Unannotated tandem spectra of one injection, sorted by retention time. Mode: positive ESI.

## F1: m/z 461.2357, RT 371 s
84.0808,2.3
151.8615,1.9
303.3296,2.8
331.1711,3.1
331.2090,26.1
389.2143,100.0
399.2264,2.0
403.2276,8.2
461.2320,78.2

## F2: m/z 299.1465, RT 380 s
157.1012,6.6
169.1010,6.4
183.1162,6.5
211.1107,7.5
219.0103,9.5
219.0363,14.1
253.1221,8.1
253.1588,11.3
281.1528,7.6
299.1460,100.0

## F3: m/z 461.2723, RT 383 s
63.9713,4.9
74.0970,6.2
299.1639,4.9
331.2084,26.1
353.9688,5.2
389.2088,54.7
389.2502,100.0
398.8527,5.1
403.2341,6.2
461.2698,50.2

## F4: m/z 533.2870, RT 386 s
74.0969,35.5
182.0116,5.6
189.1268,4.0
199.0866,6.7
460.1974,38.8
461.1810,100.0
468.2374,4.4

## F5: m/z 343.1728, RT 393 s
73.0737,6.0
74.0967,6.9
81.0706,7.1
213.1264,7.8
220.0703,9.7
251.1431,6.1
279.1404,6.8
297.1831,9.4
325.1409,10.1
343.1704,100.0

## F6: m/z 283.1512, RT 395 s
95.0861,12.1
195.1179,9.9
223.1103,13.6
236.1025,8.0
241.1212,11.0
242.9783,8.4
266.9948,8.4
268.9779,78.6
283.1511,100.0

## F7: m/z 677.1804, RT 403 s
504.1336,16.4
517.1390,15.7
543.1204,25.8
556.1659,100.0
574.1755,23.8
586.1426,50.7
599.1457,28.9
617.1503,17.5
659.1676,41.2
677.1711,15.8

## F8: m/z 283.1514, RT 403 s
54.9300,12.1
92.8642,13.0
95.0862,13.8
132.1740,12.6
219.1397,25.2
219.1647,26.6
223.1114,18.2
266.9980,17.6
268.9773,90.1
283.1508,100.0

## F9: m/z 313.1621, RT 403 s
215.1082,4.0
217.8567,4.6
217.8826,12.0
225.1598,100.0
267.1736,5.2
267.2066,4.5
285.1465,4.9
295.2015,87.5
303.3351,5.7
313.1620,58.5

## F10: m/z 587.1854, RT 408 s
217.0939,6.2
303.3325,1.6
471.1401,1.2
485.1173,17.2
486.1619,28.7
499.1324,28.5
513.1510,3.6
514.1595,2.7
572.1608,1.6
587.1849,100.0

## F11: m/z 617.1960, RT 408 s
218.1079,9.7
218.1340,16.2
303.3226,9.2
483.1345,9.1
512.1389,43.2
513.1599,7.9
526.1537,7.5
541.1788,26.8
585.1699,100.0
617.1887,8.3

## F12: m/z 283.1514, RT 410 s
81.0707,11.8
93.0704,14.0
102.8733,12.4
127.9457,10.6
213.9773,11.7
268.9775,94.2
283.1523,100.0

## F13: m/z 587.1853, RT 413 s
74.0970,4.7
82.9566,5.0
110.9619,5.5
128.1525,5.1
219.1661,20.0
459.4352,5.5
485.1175,11.4
486.1611,31.5
499.1310,16.9
587.1831,100.0

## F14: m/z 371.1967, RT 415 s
110.0968,31.7
117.0700,95.4
138.0910,7.9
160.1121,34.3
206.1171,15.7
209.1287,100.0
218.1329,18.2
285.0081,10.0
297.1962,50.6
303.3225,8.0

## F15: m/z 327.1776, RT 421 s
68.0954,3.7
95.0855,5.7
98.9846,10.4
225.0911,7.7
281.1531,5.5
303.3231,8.1
327.1783,100.0

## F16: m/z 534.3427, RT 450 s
57.0706,11.8
74.0971,100.0
92.8628,5.3
113.8628,5.3
121.8746,5.8
218.8490,23.9
296.8170,5.2
303.3215,5.7
318.8878,5.7
522.5640,5.4

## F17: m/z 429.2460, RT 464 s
123.0730,5.4
133.0645,14.9
145.1006,8.7
380.9348,5.8
411.2342,31.8
429.2463,100.0

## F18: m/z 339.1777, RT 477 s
74.0967,8.0
81.0700,5.9
95.0861,8.1
303.3412,10.3
319.7563,6.4
321.1855,7.3
339.1769,100.0

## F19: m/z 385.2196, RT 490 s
78.9742,4.5
218.8052,16.0
313.1993,11.9
327.2150,10.8
385.2165,100.0

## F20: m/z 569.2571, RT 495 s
59.0499,18.4
131.0710,10.8
311.8164,4.7
369.1484,6.8
465.9607,4.8
569.2560,100.0

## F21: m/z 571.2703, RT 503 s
70.0272,4.7
251.1229,43.4
321.1284,100.0
394.2115,4.9

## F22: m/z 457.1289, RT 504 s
74.0974,5.5
175.8943,3.6
233.1363,4.1
269.3213,3.8
328.0400,7.7
331.1298,4.7
347.1627,5.5
375.1581,11.1
413.1042,11.2
457.1280,100.0

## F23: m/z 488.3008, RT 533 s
57.0705,9.0
74.0970,100.0
74.9846,4.4
119.0856,32.0
135.0809,5.0
248.1180,4.4
303.3195,6.1

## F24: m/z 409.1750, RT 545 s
74.0969,7.0
81.0513,4.7
107.1070,4.8
111.8430,5.1
196.1756,5.9
303.3299,5.3
409.1746,100.0

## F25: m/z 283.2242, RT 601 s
66.9183,5.4
101.0239,5.7
214.1233,6.1
268.9770,16.4
283.2260,100.0

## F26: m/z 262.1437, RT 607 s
60.9458,4.8
218.9106,20.6
262.1436,100.0

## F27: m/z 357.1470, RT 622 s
266.7905,5.3
303.3369,12.3
313.9937,5.7
357.1472,100.0

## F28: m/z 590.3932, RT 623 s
57.0704,11.6
65.0203,5.5
74.0970,100.0
217.8691,25.3
217.8947,10.1
303.3288,10.7
590.3851,7.6

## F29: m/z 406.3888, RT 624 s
57.0706,10.9
57.0736,4.1
74.0970,100.0
116.0469,3.9
129.1185,4.8
137.1580,5.0
220.7957,4.2
231.1312,3.9
303.3308,8.4

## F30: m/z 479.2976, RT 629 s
53.9397,3.7
133.0928,4.1
220.9528,4.6
273.1650,4.3
318.1608,4.2
331.1720,56.9
421.2890,10.4
479.2968,100.0

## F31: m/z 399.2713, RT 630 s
156.9876,4.2
218.0818,20.1
399.2689,100.0

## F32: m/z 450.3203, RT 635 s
57.0705,11.8
74.0970,100.0
132.9435,5.0
164.1354,3.7
303.3323,6.9
358.3071,4.3
360.3259,17.3
450.3189,27.2

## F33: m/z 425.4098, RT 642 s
57.0705,13.2
74.0970,100.0
81.0701,4.3
95.0858,4.3
219.0845,7.1
219.1068,2.6
303.3295,3.0
335.2939,7.1
352.3168,2.6
357.1469,15.1

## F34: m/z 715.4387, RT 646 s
161.8650,4.9
245.0640,25.7
303.3351,7.6
715.4388,100.0

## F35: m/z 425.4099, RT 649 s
57.0704,9.6
74.0970,100.0
181.2142,4.9
191.2077,5.7
285.0017,5.6
357.1473,12.2

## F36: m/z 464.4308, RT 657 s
55.1544,3.1
57.0706,11.1
66.2966,3.2
74.0970,100.0
200.4964,3.6
217.9084,18.9
252.3328,3.4
358.5284,4.1

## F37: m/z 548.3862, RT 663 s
57.0706,13.7
74.0971,100.0
200.9201,5.8
211.7665,5.3
236.7891,5.3
303.3442,7.7
340.8163,5.1
353.3126,5.6
524.8503,4.9

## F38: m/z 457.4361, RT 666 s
57.0706,11.8
74.0971,100.0
100.9294,3.9
124.0959,4.3
144.0169,4.1

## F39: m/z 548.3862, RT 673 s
57.0706,10.1
74.0970,100.0
165.9889,5.1
303.3203,6.8

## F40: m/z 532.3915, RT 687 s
57.0705,12.1
74.0970,100.0
191.1162,5.2
305.0784,5.3
435.3783,5.4

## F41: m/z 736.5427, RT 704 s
57.0705,16.4
74.0970,100.0
159.0874,6.4
327.0750,5.6
401.8173,5.3
439.2040,14.2
495.2639,13.5
517.2508,7.3
613.8837,5.8
647.6337,5.3

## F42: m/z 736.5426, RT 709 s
57.0706,13.9
74.0971,100.0
303.3479,1.2
327.0792,1.7
383.1407,4.7
439.2029,5.9
495.2659,11.1
551.3279,5.6
607.3884,3.3

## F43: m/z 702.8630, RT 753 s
75.8791,6.0
84.0932,5.1
90.9771,76.0
120.8832,5.0
158.9641,59.7
226.9517,100.0
303.3486,9.4
334.8748,5.0
344.8506,5.2
457.8310,5.7

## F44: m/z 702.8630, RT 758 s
90.9771,74.5
131.9094,5.6
158.9640,58.7
174.0961,5.7
226.9516,100.0
272.2943,5.8
303.3226,11.7
383.8626,6.7
457.1038,5.4
519.7668,5.3

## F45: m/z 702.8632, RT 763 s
90.9771,85.7
132.9049,5.1
158.9642,88.5
226.9514,100.0
303.3419,8.5
356.4254,5.9
362.3308,5.6
362.9274,7.0

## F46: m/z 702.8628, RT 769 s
90.9771,73.0
155.1279,3.4
158.9640,55.5
226.9515,100.0
239.0014,3.9
286.3361,4.5
303.3154,4.0
325.7522,3.4

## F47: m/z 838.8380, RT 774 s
90.9772,58.0
158.9639,53.2
226.9514,100.0
274.3008,7.0
294.9444,6.4
303.3467,7.3
362.9259,18.9
708.9073,6.9
709.0374,6.3

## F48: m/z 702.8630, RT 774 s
90.9771,62.1
138.1027,3.5
158.9642,60.1
226.9516,100.0
275.8272,2.6
362.9265,5.5
554.0068,3.2
572.7495,3.4

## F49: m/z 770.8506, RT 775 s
59.9193,4.4
90.9772,64.3
95.9633,4.2
158.9641,66.2
226.9515,100.0
303.3058,7.9
303.3463,8.6
312.0555,4.8
362.9275,6.3
520.1953,4.2

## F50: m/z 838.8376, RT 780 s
90.9771,50.8
147.8808,4.8
158.9641,63.1
166.8990,4.6
226.9514,100.0
294.9388,5.1
362.9238,19.1
390.7628,4.5
430.9113,6.0
463.8712,4.9

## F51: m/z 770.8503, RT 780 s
90.9771,53.7
109.0656,3.1
158.9642,56.4
174.8694,3.1
226.9513,100.0
294.9370,4.6
303.3365,8.4
362.9261,10.9
406.2321,3.5
433.5111,3.1

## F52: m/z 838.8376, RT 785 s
90.9772,49.2
158.9640,51.0
211.0907,4.2
226.9516,100.0
257.7089,5.4
301.9245,4.6
362.9241,16.7
430.9131,4.6
605.1058,4.5
708.3565,4.7

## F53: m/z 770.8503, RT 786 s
65.9491,2.9
90.9772,55.4
133.0405,3.1
158.9641,61.8
223.9335,4.2
226.9515,100.0
294.9377,5.5
362.9276,9.9
611.9899,3.8

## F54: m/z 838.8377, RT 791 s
68.9288,4.5
90.9772,51.3
116.0256,4.2
158.9641,58.0
199.2376,4.0
226.9514,100.0
294.9401,6.0
362.9255,16.3
430.9157,4.2
492.1323,3.8

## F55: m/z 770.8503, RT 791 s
90.9771,56.0
158.9640,64.9
165.1897,2.8
223.9334,3.5
226.9513,100.0
359.1378,2.8
362.9261,7.9

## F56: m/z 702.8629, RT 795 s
90.9771,73.0
158.9641,53.0
217.8407,6.3
217.8667,11.3
226.9515,100.0
226.9770,5.7
254.1308,3.0
303.3405,3.3
362.9256,4.8
575.5840,3.4

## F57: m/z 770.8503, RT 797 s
90.9770,67.2
158.9640,58.3
226.9275,5.0
226.9515,100.0
294.9377,4.8
303.3169,7.1
303.3540,6.2
308.3645,3.7
362.9240,9.1
481.5308,3.9

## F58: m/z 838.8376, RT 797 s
72.9999,3.7
90.9771,51.3
135.1004,4.2
158.9643,50.0
192.2336,3.6
226.9515,100.0
277.8087,3.9
362.9263,22.9
503.2548,4.3

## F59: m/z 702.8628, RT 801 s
90.9771,75.7
114.0582,2.2
158.9641,62.3
217.8548,14.9
226.9514,100.0
226.9752,1.9
294.9375,3.3
362.9273,3.6
571.5048,2.8

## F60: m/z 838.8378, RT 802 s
90.9770,55.0
97.9239,3.6
158.9644,48.7
215.1709,3.6
226.9513,100.0
232.9788,3.1
294.9390,7.6
362.9254,20.6
430.9133,4.1

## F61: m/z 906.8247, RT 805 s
90.9773,47.0
105.9040,5.0
158.9643,52.7
226.9513,100.0
294.9402,6.8
362.9249,15.4
456.4475,5.0
463.7985,4.9
579.5437,4.8
740.2086,5.8

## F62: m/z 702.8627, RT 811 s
90.9771,69.3
158.9640,56.3
226.9515,100.0
304.2785,2.7
362.9261,6.4
450.3850,2.4

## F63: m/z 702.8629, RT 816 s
78.1110,2.6
90.9771,78.1
158.9639,59.7
223.7680,4.1
226.9514,100.0
362.9273,5.3

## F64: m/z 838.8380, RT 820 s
90.9772,47.7
117.9736,4.7
158.9639,55.7
226.9515,100.0
263.0392,3.9
294.9385,5.6
362.9261,17.6
494.8607,4.0
572.1420,4.4
761.4125,4.0

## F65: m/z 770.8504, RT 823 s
55.0351,3.8
90.9771,76.6
158.9641,68.6
159.1116,4.3
226.9510,100.0
226.9764,5.3
294.9357,4.9
362.9260,11.3

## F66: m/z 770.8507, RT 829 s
90.9771,63.8
158.9642,61.5
208.9821,3.8
226.9270,7.2
226.9514,100.0
250.8112,4.1
317.1039,4.0
362.9266,10.2
514.7007,3.9

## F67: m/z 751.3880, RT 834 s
57.9692,4.7
80.0269,4.6
142.9400,7.2
232.8505,6.6
278.9398,5.2
303.3337,14.2
308.8604,4.9
500.8458,5.2
631.4366,26.3
751.3864,100.0

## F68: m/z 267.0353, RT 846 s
73.0475,100.0
91.0580,95.0
218.9379,8.5
227.0214,13.3
229.0013,39.1
249.0516,13.9
251.0051,10.3
252.9836,32.1
265.0188,21.9
267.0319,21.1

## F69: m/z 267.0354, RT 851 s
73.0474,100.0
91.0578,96.5
227.0214,11.9
229.0015,28.9
247.0112,6.5
249.0519,6.5
251.0031,7.2
252.9839,22.9
265.0194,20.5
267.0340,18.0

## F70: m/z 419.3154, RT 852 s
50.0620,5.5
57.0706,50.8
71.0861,100.0
85.1017,44.6
149.0234,81.7
218.2701,37.7
220.8583,7.1
286.6856,6.5
303.3344,6.9

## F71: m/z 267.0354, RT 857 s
73.0475,96.4
91.0579,100.0
218.2684,14.3
227.0227,10.4
229.0016,36.9
249.0511,6.6
251.0048,7.1
252.9829,33.3
265.0186,22.6
267.0346,20.1

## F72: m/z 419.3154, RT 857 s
57.0705,49.0
71.0862,100.0
85.1015,47.6
149.0234,85.5
205.1282,5.9
224.2417,11.6
348.7253,6.5
389.6954,6.7
390.4251,7.9

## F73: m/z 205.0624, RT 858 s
55.0185,68.5
109.0768,3.0
111.0207,9.7
133.0413,2.9
149.0361,7.9
159.0570,6.0
167.0564,2.4
187.0519,54.9
188.1178,2.7
205.0625,100.0

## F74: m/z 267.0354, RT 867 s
73.0474,100.0
91.0579,99.6
227.0223,11.0
229.0017,38.1
247.0125,5.4
249.0521,7.6
251.0045,7.1
252.9841,25.1
265.0201,21.3
267.0345,19.7

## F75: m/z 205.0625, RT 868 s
55.0185,63.2
67.0546,1.7
111.0210,9.8
133.0413,3.5
149.0362,4.5
159.0578,6.0
162.1022,2.2
167.0555,3.6
187.0518,58.1
205.0625,100.0

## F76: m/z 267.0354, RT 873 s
73.0474,93.2
91.0578,100.0
218.2768,19.1
227.0225,10.2
229.0013,32.0
247.0129,7.7
249.0516,14.5
252.9827,29.6
265.0196,23.0
267.0351,18.9

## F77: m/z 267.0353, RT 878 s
73.0474,100.0
91.0579,94.3
227.0228,11.8
229.0011,39.4
247.0109,8.5
249.0520,10.5
251.0029,8.0
252.9846,26.0
265.0205,15.7
267.0358,16.3

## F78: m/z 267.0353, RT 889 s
73.0474,99.1
91.0578,100.0
211.0274,6.5
225.0433,6.8
227.0227,10.9
229.0012,34.1
251.0036,7.4
252.9834,29.6
265.0204,19.6
267.0341,23.6

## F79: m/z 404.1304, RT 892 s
101.9623,5.7
281.0500,13.2
283.0291,15.6
299.0620,100.0

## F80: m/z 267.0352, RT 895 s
73.0474,93.4
91.0579,100.0
211.0278,7.6
227.0226,11.6
229.0015,40.6
247.0117,6.1
251.0049,7.0
252.9830,26.9
265.0193,20.1
267.0345,20.3

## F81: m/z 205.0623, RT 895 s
55.0186,66.8
111.0209,7.5
115.0311,1.6
121.0416,1.3
133.0414,3.3
149.0355,5.3
159.0567,6.4
167.0553,4.2
187.0519,60.4
205.0625,100.0

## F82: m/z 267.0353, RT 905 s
73.0482,93.4
91.0578,100.0
211.0278,6.0
227.0225,8.8
229.0014,39.7
247.0119,6.8
251.0050,7.7
252.9837,27.0
265.0195,21.7
267.0351,22.8

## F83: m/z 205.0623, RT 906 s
55.0185,66.1
105.0101,2.0
111.0209,7.7
121.0413,1.9
133.0415,3.3
149.0360,5.4
159.0570,5.4
167.0556,4.0
187.0519,62.6
205.0625,100.0

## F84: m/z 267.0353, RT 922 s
73.0474,94.7
91.0578,100.0
211.0270,6.0
225.0434,5.9
227.0226,12.8
229.0013,35.5
247.0121,7.5
252.9837,26.2
265.0195,17.9
267.0340,18.2

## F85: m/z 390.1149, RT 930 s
220.8763,10.4
267.0000,6.3
269.0134,5.5
282.9973,5.8
283.0304,100.0
285.0110,6.5
285.0458,59.7
301.0401,9.2
323.1034,3.5
349.2657,4.1

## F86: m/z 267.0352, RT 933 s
73.0474,93.5
91.0578,100.0
225.0424,8.2
227.0232,8.9
229.0013,32.3
247.0117,5.6
251.0040,9.7
252.9834,26.6
265.0198,20.1
267.0338,20.8

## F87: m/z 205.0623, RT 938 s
55.0185,68.1
105.0105,1.8
111.0209,7.9
121.0415,1.4
133.0414,3.8
149.0359,5.8
159.0569,6.5
167.0558,2.3
187.0518,57.3
205.0624,100.0

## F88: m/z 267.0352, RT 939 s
73.0474,94.6
91.0578,100.0
225.0422,5.8
227.0231,9.0
229.0014,34.8
247.0122,8.0
251.0056,8.6
252.9830,28.8
265.0192,18.0
267.0348,20.2

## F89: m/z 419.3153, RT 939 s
51.0705,5.7
57.0706,33.9
67.0618,5.3
71.0862,100.0
85.1017,46.4
149.0236,77.2
231.2663,5.8
237.2235,6.4
325.2532,7.1

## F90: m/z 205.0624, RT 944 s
55.0185,70.7
105.0105,1.9
111.0209,7.7
121.0417,1.9
133.0413,4.1
149.0358,5.6
159.0572,6.7
167.0560,2.5
187.0518,58.7
205.0624,100.0

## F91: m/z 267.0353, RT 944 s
73.0474,94.6
91.0578,100.0
211.0277,7.9
227.0225,10.5
229.0012,31.1
247.0124,7.1
251.0051,7.9
252.9834,28.6
265.0190,17.9
267.0346,17.6

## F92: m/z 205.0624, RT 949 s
55.0185,63.5
105.0104,1.6
111.0209,7.2
121.0416,1.2
133.0416,3.6
149.0359,6.2
159.0570,6.3
167.0560,2.3
187.0518,56.1
205.0624,100.0

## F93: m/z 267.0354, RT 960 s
73.0474,97.6
91.0579,100.0
211.0274,7.2
227.0225,12.1
229.0017,36.5
247.0120,6.7
251.0046,6.6
252.9833,27.2
265.0201,21.7
267.0345,23.2

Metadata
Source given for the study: environmental samples
MS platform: Q Exactive HF
Preparation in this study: Solid phase extraction of river water on C18, HLB or PPL cartridges; analysis by LC-MS/MS on a Q Exactive HF.
Material: river water dissolved organic matter
Extract: PPL solid phase extraction
Dataset: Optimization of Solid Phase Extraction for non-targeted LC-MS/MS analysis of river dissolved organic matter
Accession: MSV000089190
